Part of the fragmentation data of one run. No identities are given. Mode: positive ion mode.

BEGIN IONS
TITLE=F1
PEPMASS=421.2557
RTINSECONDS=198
75.047 62
87.046 106
89.061 999
90.064 46
101.061 108
133.087 943
134.091 86
139.089 59
145.086 153
161.101 51
177.112 455
178.115 47
189.112 66
199.128 67
214.131 43
221.136 83
236.145 69
239.147 43
258.160 60
283.171 79
371.225 92
421.252 107
END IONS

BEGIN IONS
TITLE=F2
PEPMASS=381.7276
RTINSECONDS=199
80.056 86
89.061 999
103.042 60
133.087 660
144.078 350
166.091 579
177.115 381
188.103 448
210.117 284
218.096 58
221.138 99
232.131 247
233.069 146
251.076 56
254.145 62
265.166 56
309.186 63
359.183 68
362.230 61
362.723 92
373.214 302
373.716 193
END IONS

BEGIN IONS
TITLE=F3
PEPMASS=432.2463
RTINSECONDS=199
87.046 140
89.062 999
90.065 109
101.062 201
103.038 115
126.073 107
133.086 961
145.089 107
173.077 105
177.114 282
183.113 171
214.127 166
217.107 125
221.139 115
305.163 130
327.198 115
349.186 142
361.184 127
393.211 208
405.212 152
421.253 343
432.246 200
END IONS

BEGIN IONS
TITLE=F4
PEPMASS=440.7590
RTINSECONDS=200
89.061 999
101.062 159
133.087 657
134.091 81
170.105 89
176.126 90
177.112 282
203.109 106
236.143 89
239.155 142
261.132 128
269.145 77
302.182 81
305.159 111
335.183 131
361.194 118
393.206 109
405.211 93
421.249 229
421.764 81
432.243 388
432.744 122
END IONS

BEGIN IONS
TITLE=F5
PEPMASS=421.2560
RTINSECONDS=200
89.062 999
101.062 112
102.066 70
133.087 838
139.056 67
145.085 69
161.102 91
162.100 79
175.106 72
177.078 64
177.115 320
183.112 124
189.115 170
192.120 141
268.953 65
280.171 95
285.160 64
324.199 72
327.202 117
350.782 69
371.226 124
377.250 70
END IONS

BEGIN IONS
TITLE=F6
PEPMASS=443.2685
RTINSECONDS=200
87.045 59
89.061 955
90.064 54
101.062 147
133.087 999
134.089 87
145.087 104
170.106 35
177.114 431
178.116 35
189.112 74
192.118 56
195.125 57
214.134 69
221.139 109
236.143 75
239.151 58
258.156 46
283.175 66
327.199 57
371.228 81
415.252 37
END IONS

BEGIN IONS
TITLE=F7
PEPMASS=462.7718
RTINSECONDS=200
89.061 869
101.061 144
133.087 999
177.113 307
178.118 111
189.113 88
216.116 85
225.124 108
247.134 109
269.151 89
291.161 175
305.158 144
313.172 119
349.188 97
393.208 193
415.253 93
437.235 250
443.269 262
449.231 98
454.258 719
454.764 460
455.263 95
END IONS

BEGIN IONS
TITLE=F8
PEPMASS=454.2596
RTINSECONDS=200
87.044 111
89.061 819
101.061 111
133.087 999
144.079 134
145.087 110
177.113 240
188.103 65
189.112 69
194.106 65
195.121 78
203.112 88
261.132 91
305.161 122
349.183 137
361.183 95
393.218 124
405.206 92
437.234 133
443.266 216
449.247 126
454.261 158
END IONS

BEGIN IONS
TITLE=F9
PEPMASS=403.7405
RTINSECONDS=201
89.061 999
133.086 855
134.091 91
144.078 282
166.091 566
177.113 342
188.105 384
189.047 81
199.124 129
210.119 354
221.141 72
232.132 141
251.083 108
254.136 146
261.132 67
277.093 70
362.224 64
381.699 70
384.234 206
384.741 175
395.225 599
395.731 160
END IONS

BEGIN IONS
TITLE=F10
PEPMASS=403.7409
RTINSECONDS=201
89.061 999
133.086 901
134.090 119
144.079 410
155.098 76
166.092 650
175.100 85
177.113 456
188.103 577
199.127 94
210.116 409
221.140 139
232.130 316
254.143 128
265.163 77
276.161 102
373.216 105
384.239 178
384.738 141
395.227 776
395.730 300
396.230 118
END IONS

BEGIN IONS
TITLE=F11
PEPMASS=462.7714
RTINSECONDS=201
89.061 999
107.072 89
133.088 919
144.076 112
170.107 110
177.113 368
195.126 117
225.121 146
258.158 94
269.152 196
305.159 170
313.169 117
349.183 87
393.208 188
405.207 182
437.238 125
443.270 309
443.767 200
449.231 162
451.771 94
454.260 664
454.765 535
END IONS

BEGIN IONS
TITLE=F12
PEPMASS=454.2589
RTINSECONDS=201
87.045 119
89.061 711
133.087 999
134.092 66
144.078 57
166.091 102
177.114 237
189.113 76
221.140 88
239.150 101
283.183 60
305.159 79
349.184 187
361.182 88
371.222 63
393.208 135
405.212 74
437.234 132
443.263 105
443.771 138
449.239 127
454.263 88
END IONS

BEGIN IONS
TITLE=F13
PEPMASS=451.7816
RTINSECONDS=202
87.046 72
89.061 660
103.041 256
133.088 999
134.089 112
177.113 219
195.125 141
205.129 87
214.130 85
236.146 126
258.157 147
280.171 85
283.180 90
302.184 77
309.196 82
349.183 129
427.254 68
437.237 106
443.271 237
443.766 125
449.230 102
450.226 98
END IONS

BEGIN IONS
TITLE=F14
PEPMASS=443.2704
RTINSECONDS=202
87.044 174
89.061 999
103.042 86
111.074 121
133.057 79
133.088 865
145.086 82
163.101 117
170.106 97
177.115 476
192.127 110
221.135 146
258.159 93
277.162 80
283.183 86
326.072 97
327.202 128
371.228 86
411.694 102
415.250 90
428.186 97
443.274 174
END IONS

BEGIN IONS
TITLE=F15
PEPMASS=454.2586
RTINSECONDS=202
87.048 136
89.061 868
90.063 131
133.086 999
144.078 143
145.085 136
166.089 159
175.100 138
177.112 466
189.113 216
215.123 171
225.126 108
236.146 136
247.138 118
274.168 111
277.166 128
283.174 108
331.177 111
425.223 159
443.258 252
443.676 133
454.253 133
END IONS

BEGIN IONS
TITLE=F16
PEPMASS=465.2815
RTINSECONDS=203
87.046 60
89.061 933
101.062 110
131.071 54
133.087 999
134.091 82
139.089 45
145.085 128
155.100 82
177.111 441
189.113 91
192.117 70
195.125 54
214.128 59
221.141 104
236.145 72
239.148 101
258.154 50
327.201 50
371.225 95
454.257 91
462.744 65
END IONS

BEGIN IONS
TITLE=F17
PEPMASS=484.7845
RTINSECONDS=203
89.061 774
101.061 146
133.086 715
134.091 106
177.112 378
178.119 111
189.049 116
217.106 100
221.137 112
291.158 107
313.173 108
327.204 105
349.182 156
393.208 205
437.235 153
449.242 112
465.286 385
473.794 230
476.273 999
476.773 562
477.276 157
481.264 143
END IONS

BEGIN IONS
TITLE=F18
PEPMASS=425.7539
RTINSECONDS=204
80.057 95
89.061 992
90.065 117
124.080 93
133.087 999
144.079 361
166.090 513
177.114 535
188.104 621
199.127 180
210.118 388
221.139 278
232.129 259
243.152 87
254.144 199
403.204 108
406.247 199
406.749 126
414.769 88
415.256 92
417.240 883
417.742 340
END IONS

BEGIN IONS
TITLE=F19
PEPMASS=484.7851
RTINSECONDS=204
89.062 999
133.087 861
145.086 195
177.113 366
203.109 88
217.107 90
233.074 87
236.142 115
305.154 177
311.191 88
393.209 179
437.235 299
449.232 92
454.269 84
465.277 135
465.786 106
473.801 167
474.298 122
476.274 875
476.777 342
477.265 103
481.255 102
END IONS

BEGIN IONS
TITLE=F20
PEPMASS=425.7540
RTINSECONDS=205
87.047 220
89.061 848
124.086 88
133.086 999
144.079 248
155.102 111
166.090 621
173.079 109
177.114 527
178.115 95
188.103 434
199.124 83
210.112 231
217.128 87
221.137 250
232.133 319
254.143 281
265.161 113
276.155 149
309.196 85
406.751 236
417.241 909
END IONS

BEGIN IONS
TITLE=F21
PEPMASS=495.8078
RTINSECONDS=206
87.048 60
89.062 999
103.040 58
133.088 711
145.086 74
177.114 297
214.133 52
217.105 53
221.140 76
233.135 55
280.172 63
305.156 90
393.216 64
415.249 72
437.235 75
449.239 98
459.277 60
481.262 112
487.289 215
487.793 93
488.285 55
494.254 123
END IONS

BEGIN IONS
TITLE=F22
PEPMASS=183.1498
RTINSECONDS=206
85.064 44
89.041 44
97.971 127
137.045 40
140.109 45
141.960 82
142.054 51
144.003 29
156.140 999
157.141 80
183.150 785
END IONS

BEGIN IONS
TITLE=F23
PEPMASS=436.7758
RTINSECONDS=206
87.046 43
89.061 999
102.069 69
103.041 37
124.083 37
133.087 799
144.077 119
155.099 150
166.092 120
168.107 34
177.112 519
188.103 180
199.126 212
210.116 78
221.141 315
232.127 37
243.155 80
265.164 76
283.173 35
428.266 159
428.772 46
435.220 268
END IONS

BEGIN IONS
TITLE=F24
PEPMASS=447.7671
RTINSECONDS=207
87.046 110
89.062 999
90.064 73
102.068 135
133.087 783
134.088 74
144.079 243
166.091 267
177.112 506
188.105 419
199.125 121
210.117 337
221.139 217
232.129 305
254.142 213
265.167 132
276.155 123
417.245 75
428.263 226
436.777 95
439.253 658
439.751 302
END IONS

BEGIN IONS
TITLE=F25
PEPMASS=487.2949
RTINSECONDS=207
87.046 93
89.061 999
90.067 107
99.045 70
101.059 82
133.086 833
145.088 87
146.095 57
155.098 69
161.103 115
171.108 76
177.113 375
221.137 184
236.151 73
239.148 80
265.158 57
280.177 83
283.174 127
371.232 123
450.249 70
450.750 59
484.755 63
END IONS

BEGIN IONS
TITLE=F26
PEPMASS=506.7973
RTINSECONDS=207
89.061 851
101.061 136
107.071 150
133.086 977
144.079 181
177.114 280
189.118 119
217.098 130
221.140 212
258.163 224
269.150 123
393.211 158
437.234 238
484.261 152
487.298 467
487.801 265
488.298 132
495.810 169
496.310 210
498.284 999
498.787 462
499.782 158
END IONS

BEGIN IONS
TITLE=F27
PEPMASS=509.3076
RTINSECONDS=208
89.061 999
90.062 106
101.061 114
131.070 105
133.087 848
134.090 151
139.090 75
145.085 142
166.090 90
175.100 114
177.113 373
183.113 79
189.111 101
221.139 300
236.143 91
239.149 133
313.686 99
371.221 84
498.285 112
498.790 112
506.262 208
506.766 107
END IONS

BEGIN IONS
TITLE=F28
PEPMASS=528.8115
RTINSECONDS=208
89.061 799
133.087 666
134.089 105
177.112 403
221.138 92
233.068 146
247.137 93
261.131 117
280.171 107
305.160 97
313.173 102
393.215 95
405.215 94
437.234 205
481.265 156
498.284 90
509.304 208
509.810 250
517.816 195
518.321 109
520.301 999
520.795 458
END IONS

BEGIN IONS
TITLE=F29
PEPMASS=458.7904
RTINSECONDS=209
80.055 69
87.045 73
89.061 875
102.068 77
124.083 115
133.087 999
134.089 93
144.080 180
155.101 123
166.091 143
177.113 631
188.103 282
199.126 344
210.118 189
221.140 345
232.127 55
243.152 93
265.165 66
353.214 67
450.275 171
450.779 69
457.236 365
END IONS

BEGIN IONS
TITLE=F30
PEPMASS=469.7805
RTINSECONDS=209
89.061 999
133.086 689
144.078 186
155.101 73
166.092 217
177.113 380
188.104 338
210.115 174
221.140 180
232.130 249
254.143 121
265.164 94
276.155 150
342.196 55
450.277 174
450.779 91
458.784 162
459.288 60
461.264 350
461.773 133
462.281 86
468.236 70
END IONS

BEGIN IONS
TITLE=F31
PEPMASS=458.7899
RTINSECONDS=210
80.057 61
89.061 985
102.069 93
103.040 83
124.081 141
131.073 76
133.087 999
134.091 65
144.079 244
155.101 177
166.090 210
177.112 639
188.106 202
199.124 317
210.115 169
221.139 367
243.155 209
254.145 101
265.168 208
450.281 131
450.778 74
457.234 320
END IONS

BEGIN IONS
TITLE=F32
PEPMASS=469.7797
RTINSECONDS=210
89.061 799
133.087 999
144.082 127
155.099 80
166.090 306
175.102 95
177.113 431
188.105 247
199.125 116
210.114 190
221.137 168
232.128 298
243.153 105
254.143 176
265.161 85
276.155 107
277.091 85
450.276 156
458.794 150
459.286 85
461.268 415
461.769 508
END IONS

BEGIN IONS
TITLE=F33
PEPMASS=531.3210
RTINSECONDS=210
83.050 47
87.048 79
89.061 931
99.045 57
101.062 132
133.086 999
145.085 55
161.103 60
161.128 67
177.113 356
178.114 66
189.109 83
219.127 58
221.139 91
283.175 47
412.314 63
415.255 52
459.277 91
520.315 54
520.804 70
528.263 87
529.302 88
END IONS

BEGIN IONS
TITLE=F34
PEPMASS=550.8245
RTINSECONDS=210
89.062 494
131.072 100
133.086 999
134.090 100
177.112 462
221.141 193
265.171 124
313.171 134
313.676 106
349.190 165
393.211 104
449.240 114
481.269 130
531.326 401
531.822 238
532.272 104
537.305 173
539.827 224
540.332 195
542.312 747
542.811 500
543.325 240
END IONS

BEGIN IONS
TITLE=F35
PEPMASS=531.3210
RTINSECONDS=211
89.061 857
101.061 99
102.066 70
131.070 105
133.087 999
134.089 80
161.102 107
175.096 139
177.114 626
178.119 122
327.200 110
346.214 139
371.231 77
413.328 72
415.258 77
437.237 80
498.301 76
520.299 125
528.289 147
529.271 70
529.309 165
531.315 301
END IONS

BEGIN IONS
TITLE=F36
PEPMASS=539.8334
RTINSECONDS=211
89.061 837
101.062 106
131.072 101
133.087 999
177.113 430
195.122 110
214.141 130
216.120 83
221.134 99
225.124 101
247.132 97
268.155 83
305.154 110
327.196 90
376.762 106
481.267 182
515.263 83
531.312 146
531.816 108
537.293 122
538.268 216
538.303 155
END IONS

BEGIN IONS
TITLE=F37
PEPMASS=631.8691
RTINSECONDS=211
89.062 418
133.086 952
145.089 314
177.113 999
189.117 314
233.153 251
277.099 288
349.189 340
437.228 450
601.328 319
608.310 345
611.369 251
612.365 267
612.881 235
620.876 879
621.377 654
621.885 319
622.858 570
623.371 643
623.859 597
630.330 256
631.869 905
END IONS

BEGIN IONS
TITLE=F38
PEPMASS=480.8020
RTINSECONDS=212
87.047 125
89.061 999
90.065 83
102.069 70
124.083 87
131.069 71
133.087 946
144.077 168
155.099 247
166.091 153
175.098 72
177.112 605
188.105 252
199.127 142
210.116 149
221.140 292
243.152 242
254.142 142
265.166 199
472.286 134
479.251 457
480.801 114
END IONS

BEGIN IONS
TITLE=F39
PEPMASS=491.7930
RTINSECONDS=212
89.062 911
133.086 999
144.077 325
166.089 135
177.113 581
188.104 250
210.117 267
221.141 315
232.133 152
233.069 121
243.151 137
254.144 213
276.155 189
298.169 107
309.192 107
472.295 167
472.789 108
480.803 318
483.282 637
483.782 325
484.279 130
491.791 363
END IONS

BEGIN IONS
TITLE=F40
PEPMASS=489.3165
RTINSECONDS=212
89.061 999
133.088 968
144.077 309
166.090 622
177.113 738
188.104 260
210.119 300
221.141 431
232.126 238
254.144 294
276.157 233
298.166 173
461.281 153
472.291 464
472.794 313
473.285 135
480.800 669
481.305 310
483.280 918
483.783 263
487.238 199
487.261 224
END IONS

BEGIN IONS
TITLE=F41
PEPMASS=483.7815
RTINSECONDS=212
87.045 143
89.060 940
102.070 137
124.080 75
133.087 999
134.088 79
144.078 200
155.101 97
166.093 209
168.109 68
175.098 96
177.113 520
178.119 91
188.105 284
199.127 145
208.135 61
210.116 255
221.112 75
221.141 260
232.132 175
265.160 124
472.302 103
END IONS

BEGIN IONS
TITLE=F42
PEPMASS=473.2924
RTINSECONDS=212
80.058 107
87.047 119
89.062 648
90.064 86
102.069 65
103.040 45
104.045 42
117.091 64
124.084 178
133.087 999
134.090 48
146.094 48
151.068 43
155.101 279
175.102 48
177.113 584
178.115 40
199.126 138
221.140 153
222.139 43
243.154 49
265.165 96
END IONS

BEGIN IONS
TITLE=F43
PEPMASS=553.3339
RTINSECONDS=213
87.045 132
89.061 794
99.045 138
101.061 285
133.085 999
134.092 239
170.109 187
173.086 129
177.111 861
183.113 123
221.137 196
236.148 181
258.159 126
288.265 120
309.186 147
327.215 141
408.221 129
459.263 132
460.293 169
481.262 123
531.330 190
550.803 165
END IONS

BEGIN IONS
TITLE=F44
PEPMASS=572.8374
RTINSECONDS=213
89.061 999
133.089 435
161.102 122
173.080 111
177.117 268
188.104 130
221.139 116
275.149 149
291.162 163
437.235 177
493.257 127
498.733 127
525.279 138
553.325 246
561.844 387
564.325 825
564.825 401
565.323 116
569.322 285
570.312 136
570.870 149
572.833 595
END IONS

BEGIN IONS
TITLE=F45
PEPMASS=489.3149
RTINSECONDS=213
89.061 999
103.039 318
133.087 953
144.078 202
147.068 121
166.091 287
175.094 124
177.113 547
188.108 283
195.090 156
199.129 118
210.118 353
221.137 249
243.154 189
265.164 199
298.170 141
472.804 104
480.795 138
483.280 298
483.778 109
486.245 340
487.248 252
END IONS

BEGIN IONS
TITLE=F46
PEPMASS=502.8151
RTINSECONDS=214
89.061 942
133.088 909
144.077 179
146.098 71
155.099 110
166.091 161
177.114 546
188.105 136
195.087 53
199.126 171
210.115 127
221.139 213
232.132 188
239.147 59
243.151 137
254.142 98
265.163 177
276.154 47
283.172 59
494.816 52
501.261 999
502.812 57
END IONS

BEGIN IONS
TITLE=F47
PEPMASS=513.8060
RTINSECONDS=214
89.061 665
133.087 999
144.077 396
166.092 274
177.110 229
188.102 233
210.115 278
221.138 254
232.132 121
240.113 112
254.144 269
265.163 145
276.154 141
494.305 233
494.805 120
502.812 207
503.325 117
505.297 546
505.791 586
506.307 172
512.257 104
513.803 474
END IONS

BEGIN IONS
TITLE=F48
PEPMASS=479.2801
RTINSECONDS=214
80.059 306
87.047 250
89.061 674
90.064 132
102.069 166
103.042 283
113.064 115
124.082 152
133.085 623
155.101 230
168.113 118
177.114 999
191.092 118
199.129 191
205.943 107
221.110 194
221.137 446
235.112 121
243.159 205
327.160 98
412.409 101
472.292 292
END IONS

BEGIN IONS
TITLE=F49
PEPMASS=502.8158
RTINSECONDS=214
87.046 73
89.062 999
117.092 50
133.087 740
134.092 122
144.078 142
155.100 172
166.091 147
175.095 68
177.112 581
188.103 211
199.127 124
210.114 167
221.140 430
232.131 129
243.152 130
252.169 52
254.136 56
265.165 94
494.299 81
494.806 113
501.261 322
END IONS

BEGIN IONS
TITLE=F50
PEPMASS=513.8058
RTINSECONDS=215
89.061 999
133.087 845
144.079 229
166.093 244
175.099 118
177.112 458
188.107 239
210.116 296
221.140 200
232.133 195
243.157 258
254.149 239
265.163 157
276.156 278
494.303 128
502.815 408
503.315 175
503.814 128
505.294 600
505.795 493
506.300 172
513.810 304
END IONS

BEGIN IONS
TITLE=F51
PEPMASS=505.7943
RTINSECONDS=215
80.058 150
87.047 217
89.061 999
90.065 83
121.094 53
124.082 115
133.087 971
144.078 208
155.101 92
166.088 198
177.112 719
188.105 502
199.126 131
210.117 179
221.142 249
232.131 146
243.151 81
254.140 82
265.161 65
463.256 72
494.799 140
502.819 59
END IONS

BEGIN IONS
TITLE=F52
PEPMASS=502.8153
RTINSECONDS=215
87.046 141
89.061 999
102.069 153
103.040 140
124.083 85
133.086 954
134.091 112
144.079 117
155.099 216
164.105 76
166.092 266
177.112 643
188.106 214
199.127 210
210.117 200
221.139 429
243.159 111
265.164 154
309.190 79
494.312 76
501.259 98
502.815 118
END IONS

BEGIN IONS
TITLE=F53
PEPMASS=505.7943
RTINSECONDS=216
87.047 324
89.061 845
90.068 195
103.040 163
131.076 120
133.087 999
134.089 154
144.079 170
155.101 195
166.095 195
177.111 684
188.101 219
199.126 197
219.125 122
221.139 226
232.131 199
233.080 159
243.152 166
254.168 125
265.168 120
287.195 127
479.240 170
END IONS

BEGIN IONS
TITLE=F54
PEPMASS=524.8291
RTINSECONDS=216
87.046 90
89.062 804
102.069 93
124.080 79
131.077 86
133.087 999
144.077 200
155.100 169
166.090 305
175.097 96
177.112 532
188.104 291
199.125 212
210.117 238
221.141 376
243.154 136
265.167 115
397.244 97
516.316 142
516.823 91
523.276 490
524.830 122
END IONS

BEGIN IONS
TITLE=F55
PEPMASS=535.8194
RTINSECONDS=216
80.057 130
89.061 673
133.087 999
134.090 149
144.078 204
166.091 330
177.114 552
188.101 189
210.118 167
221.141 164
232.130 250
243.154 124
254.147 243
265.168 142
276.162 119
516.313 149
524.831 230
525.319 109
527.306 712
527.810 479
533.846 143
535.815 627
END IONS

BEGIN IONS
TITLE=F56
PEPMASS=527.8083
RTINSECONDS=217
80.057 78
87.046 113
89.061 670
117.093 67
133.087 999
134.092 143
144.078 191
155.101 84
166.090 250
175.096 72
177.113 512
178.118 67
188.105 124
199.126 120
210.118 84
221.140 223
232.132 86
243.152 58
254.144 87
265.166 61
516.317 69
524.827 94
END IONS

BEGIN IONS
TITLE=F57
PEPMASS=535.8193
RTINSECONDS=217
89.061 713
124.084 102
133.087 999
134.092 85
144.077 105
166.091 202
177.114 285
188.105 229
193.049 113
210.119 102
221.139 192
232.132 143
254.145 137
265.164 109
276.153 100
524.833 190
525.332 106
525.831 114
527.309 676
527.810 361
533.345 113
535.819 374
END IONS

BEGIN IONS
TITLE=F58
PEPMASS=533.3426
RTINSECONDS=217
80.056 98
87.046 119
89.061 999
90.067 98
133.087 483
155.102 128
166.092 341
177.114 535
188.102 160
191.097 109
199.124 131
210.118 145
221.133 214
222.141 102
516.322 152
524.827 385
525.334 164
527.311 327
527.808 130
528.304 125
530.258 120
531.289 117
END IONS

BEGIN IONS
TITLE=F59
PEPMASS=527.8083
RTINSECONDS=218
89.061 999
90.065 99
102.068 71
133.087 626
144.079 149
156.105 95
166.091 172
177.112 214
178.113 66
179.127 71
188.102 181
199.125 211
210.116 90
221.137 91
232.128 104
254.145 168
265.165 79
276.155 124
309.190 113
353.219 73
520.266 107
525.286 85
END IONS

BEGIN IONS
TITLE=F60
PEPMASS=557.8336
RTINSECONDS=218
89.061 999
133.087 813
144.076 94
166.089 139
177.113 464
178.120 85
188.103 240
210.117 200
221.138 105
232.129 162
265.161 187
276.154 130
287.140 78
538.329 110
538.843 100
546.846 132
547.345 235
549.317 447
549.818 205
550.326 83
550.820 77
557.828 606
END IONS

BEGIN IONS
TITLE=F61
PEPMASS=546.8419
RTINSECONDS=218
87.045 123
89.062 999
124.080 71
133.088 725
134.092 77
144.077 151
155.102 57
166.086 111
177.112 489
178.115 68
188.103 192
199.126 223
210.120 96
221.140 268
232.134 111
243.150 149
265.167 122
276.159 92
309.196 112
538.323 77
538.836 83
545.289 505
END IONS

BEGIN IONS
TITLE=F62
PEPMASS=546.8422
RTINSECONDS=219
89.061 999
102.070 119
117.092 69
124.082 102
133.087 995
144.078 102
155.100 160
166.091 186
177.113 614
188.106 84
199.124 198
210.119 155
221.138 359
232.131 202
243.154 157
254.141 109
265.164 129
276.158 81
397.237 59
538.830 60
545.285 320
546.839 85
END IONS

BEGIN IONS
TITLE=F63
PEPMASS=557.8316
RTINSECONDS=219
89.062 834
133.087 999
144.078 220
166.090 264
177.112 410
178.113 101
188.102 208
210.119 276
221.139 225
232.131 268
254.142 299
265.165 175
276.156 241
538.326 140
546.843 313
547.341 403
547.845 158
549.318 881
549.818 354
550.321 159
555.358 376
557.834 845
END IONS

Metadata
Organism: Homo sapiens
MS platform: maXis
Study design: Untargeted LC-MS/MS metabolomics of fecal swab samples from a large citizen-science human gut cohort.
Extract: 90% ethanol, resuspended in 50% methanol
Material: feces
Clinical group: unhealthy (not otherwise specified)
Title: AmericanGut3K dataset
Keywords: Fecal
Repository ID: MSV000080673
